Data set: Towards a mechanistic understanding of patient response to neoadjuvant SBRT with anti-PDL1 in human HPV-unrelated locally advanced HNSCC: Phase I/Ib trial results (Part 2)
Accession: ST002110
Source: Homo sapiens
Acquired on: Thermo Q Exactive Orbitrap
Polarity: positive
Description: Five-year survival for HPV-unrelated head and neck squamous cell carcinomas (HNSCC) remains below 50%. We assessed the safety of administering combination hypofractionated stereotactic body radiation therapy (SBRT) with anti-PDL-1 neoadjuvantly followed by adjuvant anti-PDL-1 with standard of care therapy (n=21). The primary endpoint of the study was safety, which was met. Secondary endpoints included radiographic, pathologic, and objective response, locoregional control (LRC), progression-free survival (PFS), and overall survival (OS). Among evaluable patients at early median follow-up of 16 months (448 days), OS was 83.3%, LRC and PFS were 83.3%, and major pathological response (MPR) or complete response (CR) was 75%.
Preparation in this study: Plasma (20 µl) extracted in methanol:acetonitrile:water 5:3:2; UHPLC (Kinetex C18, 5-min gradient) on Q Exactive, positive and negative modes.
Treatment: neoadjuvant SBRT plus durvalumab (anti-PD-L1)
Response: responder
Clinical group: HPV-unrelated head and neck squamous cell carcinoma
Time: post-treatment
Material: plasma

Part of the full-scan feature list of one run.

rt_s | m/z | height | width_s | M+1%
228 | 104.955 | 3.5e5 | 3 | -
228 | 167.986 | 3.4e5 | 5 | -
228 | 186.000 | 3.4e5 | 2 | -
228 | 354.932 | 3.3e5 | 6 | -
228 | 95.003 | 3.3e5 | 3 | -
228 | 407.755 | 3.1e5 | 4 | -
228 | 125.986 | 2.9e5 | 5 | -
228 | 221.994 | 2.9e5 | 6 | -
228 | 311.161 | 2.8e5 | 4 | -
228 | 105.963 | 2.6e5 | 4 | -
228 | 331.675 | 2.6e5 | 3 | -
228 | 341.904 | 2.6e5 | 3 | -
228 | 104.030 | 2.6e5 | 4 | -
228 | 546.354 | 2.5e5 | 2 | -
228 | 123.049 | 2.5e5 | 3 | -
228 | 148.986 | 2.4e5 | 3 | -
228 | 114.516 | 2.4e5 | 3 | -
228 | 343.903 | 2.3e5 | 4 | -
228 | 332.875 | 2.1e5 | 3 | -
228 | 187.997 | 2.1e5 | 3 | -
228 | 348.899 | 2.0e5 | 2 | -
228 | 346.900 | 2.0e5 | 3 | -
228 | 73.532 | 1.9e5 | 6 | -
228 | 161.995 | 1.9e5 | 5 | -
228 | 122.964 | 1.9e5 | 3 | -
228 | 314.158 | 1.8e5 | 2 | -
228 | 419.755 | 1.7e5 | 4 | -
228 | 206.008 | 1.7e5 | 3 | -
228 | 81.996 | 1.6e5 | 2 | -
228 | 190.489 | 1.5e5 | 2 | -
228 | 142.987 | 5.7e5 | 8 | -
228 | 151.950 | 4.7e5 | 6 | -
228 | 311.661 | 4.6e5 | 4 | -
228 | 408.246 | 4.6e5 | 4 | 43
228 | 399.764 | 4.5e5 | 2 | 46
228 | 400.763 | 4.4e5 | 3 | -
228 | 330.876 | 4.4e5 | 3 | -
228 | 310.162 | 4.4e5 | 3 | -
228 | 317.659 | 4.2e5 | 4 | -
228 | 326.880 | 4.2e5 | 5 | -
228 | 810.599 | 4.1e5 | 3 | 57
228 | 108.067 | 4.0e5 | 6 | -
228 | 146.989 | 3.9e5 | 3 | -
228 | 328.879 | 3.6e5 | 3 | -
228 | 103.011 | 3.5e5 | 3 | -
228 | 131.035 | 3.4e5 | 3 | -
228 | 137.038 | 3.3e5 | 2 | -
228 | 130.958 | 3.1e5 | 3 | -
228 | 329.878 | 3.1e5 | 4 | -
228 | 420.763 | 2.9e5 | 3 | -
228 | 230.005 | 2.7e5 | 8 | -
228 | 123.955 | 2.7e5 | 5 | -
228 | 204.011 | 2.7e5 | 6 | -
228 | 131.021 | 2.6e5 | 5 | -
228 | 331.006 | 2.5e5 | 7 | -
228 | 343.285 | 2.3e5 | 1 | -
228 | 331.875 | 2.3e5 | 5 | -
228 | 343.924 | 2.1e5 | 3 | -
228 | 72.990 | 2.1e5 | 2 | -
228 | 125.953 | 2.0e5 | 6 | -
228 | 315.929 | 2.0e5 | 7 | -
228 | 151.005 | 1.8e5 | 3 | -
228 | 117.015 | 1.8e5 | 2 | -
228 | 86.559 | 1.5e5 | 2 | -
228 | 150.985 | 1.5e5 | 6 | -
228 | 320.848 | 1.4e5 | 3 | -
229 | 203.022 | 5.7e5 | 3 | -
229 | 134.032 | 2.3e5 | 5 | -
229 | 117.024 | 1.8e5 | 7 | -
229 | 184.073 | 1.8e5 | 3 | -
229 | 227.969 | 1.6e5 | 3 | -
229 | 138.541 | 1.6e5 | 8 | -
229 | 92.005 | 1.6e5 | 7 | -
229 | 125.956 | 1.4e5 | 7 | -
229 | 179.991 | 1.4e5 | 7 | -
229 | 142.967 | 1.3e5 | 9 | -
229 | 813.684 | 1.3e5 | 2 | -
229 | 117.028 | 5.0e5 | 4 | -
229 | 121.023 | 3.3e5 | 5 | -
229 | 123.532 | 2.1e5 | 3 | -
229 | 289.631 | 2.0e5 | 5 | -
229 | 108.523 | 1.4e5 | 4 | -
229 | 129.524 | 1.4e5 | 6 | -
229 | 145.980 | 5.0e5 | 7 | -
229 | 184.013 | 3.2e5 | 8 | -
229 | 186.943 | 2.7e5 | 4 | -
229 | 187.007 | 2.2e5 | 7 | -
229 | 125.964 | 1.9e5 | 6 | -
229 | 125.962 | 1.8e5 | 5 | -
229 | 312.161 | 1.6e5 | 4 | -
230 | 184.010 | 2.4e5 | 5 | -
230 | 92.006 | 1.8e5 | 4 | -
230 | 316.927 | 1.6e5 | 6 | -
230 | 407.748 | 1.4e5 | 3 | -
230 | 131.023 | 1.5e5 | 3 | -
230 | 297.146 | 5.7e5 | 3 | -
230 | 133.930 | 2.2e5 | 5 | -
230 | 313.854 | 2.1e5 | 12 | -
230 | 344.922 | 2.0e5 | 6 | -
230 | 316.851 | 1.6e5 | 6 | -
230 | 96.515 | 1.4e5 | 9 | -
231 | 118.527 | 5.3e5 | 9 | -
231 | 124.087 | 4.3e5 | 8 | -
231 | 166.999 | 3.3e5 | 8 | -
231 | 290.978 | 1.8e5 | 6 | -
231 | 326.937 | 1.5e5 | 15 | -
231 | 125.529 | 4.9e5 | 8 | -
231 | 118.028 | 4.5e5 | 7 | -
231 | 228.013 | 3.2e5 | 7 | -
231 | 187.984 | 2.6e5 | 7 | -
231 | 176.991 | 2.2e5 | 6 | -
231 | 484.980 | 2.1e5 | 4 | -
231 | 244.997 | 1.7e5 | 7 | -
231 | 256.915 | 1.3e5 | 2 | -
231 | 101.071 | 5.4e5 | 11 | -
231 | 112.516 | 4.7e5 | 8 | -
231 | 100.956 | 4.4e5 | 6 | -
231 | 92.503 | 3.7e5 | 10 | -
231 | 349.007 | 3.4e5 | 14 | -
231 | 154.967 | 2.5e5 | 8 | -
231 | 173.030 | 2.3e5 | 8 | -
231 | 95.060 | 2.1e5 | 6 | -
231 | 315.852 | 1.7e5 | 6 | -
231 | 88.112 | 1.6e5 | 4 | -
231 | 327.932 | 1.6e5 | 5 | -
231 | 88.503 | 1.4e5 | 2 | -
231 | 346.850 | 1.3e5 | 3 | -
231 | 132.056 | 1.0e5 | 2 | -
232 | 284.910 | 5.0e5 | 9 | -
232 | 323.884 | 4.6e5 | 8 | -
232 | 69.994 | 4.6e5 | 8 | -
232 | 134.928 | 2.1e5 | 7 | -
232 | 289.980 | 1.6e5 | 4 | -
232 | 102.066 | 1.5e5 | 3 | -
232 | 292.887 | 1.4e5 | 3 | -
232 | 153.139 | 1.3e5 | 15 | -
232 | 333.002 | 1.1e5 | 4 | -
232 | 178.949 | 5.8e5 | 7 | -
232 | 324.883 | 5.7e5 | 5 | -
232 | 79.498 | 5.1e5 | 4 | -
232 | 184.018 | 4.1e5 | 8 | -
232 | 522.355 | 3.6e5 | 4 | -
232 | 152.047 | 3.6e5 | 4 | -
232 | 325.881 | 3.4e5 | 6 | -
232 | 202.010 | 2.5e5 | 10 | -
232 | 335.909 | 2.5e5 | 8 | -
232 | 203.994 | 2.4e5 | 7 | -
232 | 332.004 | 1.8e5 | 5 | -
232 | 344.853 | 1.3e5 | 3 | -
232 | 70.991 | 2.0e5 | 8 | -
232 | 82.065 | 4.3e5 | 22 | -
232 | 347.012 | 1.2e5 | 4 | -
233 | 286.906 | 2.3e5 | 9 | -
233 | 345.851 | 7.4e4 | 2 | -
233 | 117.028 | 4.3e5 | 3 | -
233 | 217.984 | 3.0e5 | 7 | -
233 | 151.005 | 1.3e5 | 4 | -
233 | 131.024 | 1.3e5 | 5 | -
233 | 70.492 | 5.6e5 | 2 | -
233 | 325.937 | 4.0e5 | 6 | -
233 | 244.000 | 3.2e5 | 8 | -
233 | 107.019 | 1.9e5 | 3 | -
233 | 123.532 | 1.7e5 | 9 | -
233 | 288.641 | 1.5e5 | 3 | -
233 | 113.021 | 1.1e5 | 3 | -
233 | 150.128 | 8.8e4 | 4 | -
233 | 107.960 | 6.9e4 | 2 | -
234 | 81.045 | 2.6e5 | 20 | -
234 | 194.096 | 1.6e5 | 4 | -
234 | 239.118 | 7.3e4 | 2 | -
234 | 202.973 | 5.7e5 | 7 | -
234 | 243.002 | 3.5e5 | 9 | -
234 | 203.971 | 3.0e5 | 9 | -
234 | 280.915 | 2.3e5 | 8 | -
234 | 108.524 | 1.4e5 | 5 | -
234 | 199.975 | 5.4e5 | 8 | -
234 | 176.492 | 1.3e5 | 4 | -
234 | 165.007 | 1.1e5 | 2 | -
234 | 218.983 | 9.1e4 | 3 | -
234 | 306.891 | 9.1e4 | 2 | -
235 | 100.956 | 3.4e5 | 10 | -
235 | 241.001 | 2.7e5 | 5 | -
235 | 125.964 | 1.6e5 | 3 | -
235 | 72.937 | 2.2e5 | 3 | -
235 | 407.755 | 9.3e4 | 3 | -
236 | 213.147 | 8.9e4 | 3 | -
236 | 113.518 | 3.6e5 | 9 | -
236 | 131.035 | 3.4e5 | 5 | -
236 | 238.004 | 1.2e5 | 4 | -
237 | 90.005 | 3.2e5 | 2 | -
237 | 197.013 | 1.3e5 | 8 | -
237 | 114.518 | 1.6e5 | 4 | -
237 | 107.517 | 1.4e5 | 5 | -
237 | 100.932 | 1.2e5 | 6 | -
237 | 184.485 | 1.2e5 | 7 | -
237 | 114.960 | 1.1e5 | 3 | -
237 | 142.991 | 5.3e5 | 22 | -
237 | 72.937 | 4.6e5 | 7 | -
237 | 157.006 | 4.0e5 | 8 | -
237 | 222.016 | 3.8e5 | 7 | -
